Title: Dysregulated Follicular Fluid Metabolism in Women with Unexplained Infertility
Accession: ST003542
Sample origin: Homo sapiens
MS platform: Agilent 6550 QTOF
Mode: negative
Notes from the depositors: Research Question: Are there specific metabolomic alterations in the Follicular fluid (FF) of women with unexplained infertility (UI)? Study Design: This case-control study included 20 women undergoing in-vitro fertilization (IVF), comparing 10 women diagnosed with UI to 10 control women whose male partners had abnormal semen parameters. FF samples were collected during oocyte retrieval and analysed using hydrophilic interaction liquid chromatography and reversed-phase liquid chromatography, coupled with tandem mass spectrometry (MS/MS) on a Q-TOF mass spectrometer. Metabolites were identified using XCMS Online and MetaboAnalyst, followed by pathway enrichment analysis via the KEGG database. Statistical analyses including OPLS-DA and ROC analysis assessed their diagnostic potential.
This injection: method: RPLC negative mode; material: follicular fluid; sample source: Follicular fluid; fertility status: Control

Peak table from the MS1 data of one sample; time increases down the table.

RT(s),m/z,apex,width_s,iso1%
1003,879.0080,3.5e3,230,-
1003,859.0063,3.5e3,226,-
1003,234.9884,3.5e3,22,-
1003,857.0056,3.5e3,235,167
1003,893.0075,3.5e3,209,-
1003,905.0069,3.4e3,209,-
1003,817.0051,3.4e3,230,-
1003,869.0071,3.4e3,235,-
1003,849.0053,3.4e3,220,-
1003,871.0061,3.2e3,245,-
1003,144.9869,3.2e3,42,-
1003,881.0069,3.1e3,240,-
1003,939.0059,2.8e3,119,-
1007,595.2762,6.8e3,17,-
1007,687.5304,6.1e3,47,-
1007,128.9921,5.1e3,213,-
1007,158.9824,4.5e3,49,-
1007,621.2916,4.4e3,12,-
1007,433.2262,4.1e3,36,-
1007,829.6283,3.5e3,142,-
1007,856.6468,2.8e3,32,-
1011,136.8874,6.1e3,15,-
1011,200.7994,5.7e3,51,-
1011,157.8579,5.4e3,43,-
1011,117.9239,4.2e3,19,-
1011,203.7932,4.1e3,68,-
1011,745.5375,3.3e3,21,-
1015,186.8695,6.3e3,39,-
1015,220.8493,6.2e3,39,-
1015,141.8640,5.3e3,71,-
1015,205.8335,4.3e3,159,-
1015,207.8304,3.6e3,47,-
1015,233.8583,3.5e3,92,-
1015,279.2255,3.3e3,19,-
1015,143.8606,2.8e3,53,-
1015,219.0207,2.5e3,19,-
1015,271.8278,2.3e3,27,-
1015,159.0016,2.3e3,19,-
1015,183.8741,2.2e3,24,-
1015,122.8896,2.1e3,42,-
1015,544.3094,2.0e3,15,-
1015,166.9178,1.9e3,30,-
1015,235.8516,1.8e3,21,-
1015,114.9293,1.6e3,15,-
1019,255.2257,7.4e3,27,-
1019,225.8399,7.0e3,42,-
1019,612.2493,6.1e3,19,34
1019,602.2899,6.1e3,23,32
1019,164.9219,5.9e3,73,-
1019,582.3059,5.8e3,19,23
1019,616.2788,5.6e3,21,29
1019,230.8762,5.5e3,58,-
1019,177.8390,4.6e3,62,-
1019,598.2758,4.6e3,19,-
1019,179.8360,4.4e3,62,-
1019,478.2835,4.3e3,19,-
1019,612.3185,4.2e3,15,-
1019,189.8636,3.4e3,24,-
1019,452.2682,3.3e3,19,-
1019,538.3016,3.3e3,19,-
1019,502.2608,3.1e3,19,-
1019,552.2936,3.1e3,19,-
1019,283.2572,2.8e3,21,-
1019,608.3051,2.4e3,15,-
1019,224.8424,2.4e3,24,-
1019,512.2869,2.2e3,19,-
1019,576.2903,2.0e3,11,-
1019,636.2486,2.0e3,15,-
1019,218.0237,2.0e3,19,-
1019,648.2055,2.0e3,15,-
1019,102.9527,2.0e3,15,-
1019,281.2410,1.7e3,17,-
1019,640.1903,1.7e3,15,-
1019,103.9159,1.5e3,21,-
1019,159.8538,1.5e3,41,-
1019,660.2459,1.4e3,15,-
1019,170.8288,1.2e3,36,-
1019,666.1889,1.2e3,15,-
1019,676.2251,1.1e3,15,-
1022,649.3512,2.5e3,21,41
1022,646.2036,1.8e3,17,-
1022,209.8275,1.1e3,42,-
1022,203.8352,8.2e2,16,-
1026,141.8850,2.3e3,49,-
1030,264.8478,1.0e3,31,-
1032,154.9222,1.6e3,29,-
1032,175.8376,5.4e2,27,-
1032,145.8579,5.3e2,12,-
1035,265.8430,2.6e3,24,-
1035,118.0245,9.8e2,37,-
1035,301.8183,9.7e2,33,-
1038,132.8641,2.6e3,88,-
1038,204.9829,1.0e3,14,-
1038,268.9787,5.0e2,16,-
1038,209.9946,3.5e2,8,-
1039,134.8616,2.8e3,41,-
1039,196.9794,2.7e3,21,-
1039,178.8361,1.5e3,124,-
1039,184.9980,7.1e2,13,-
1039,191.9887,5.9e2,16,-
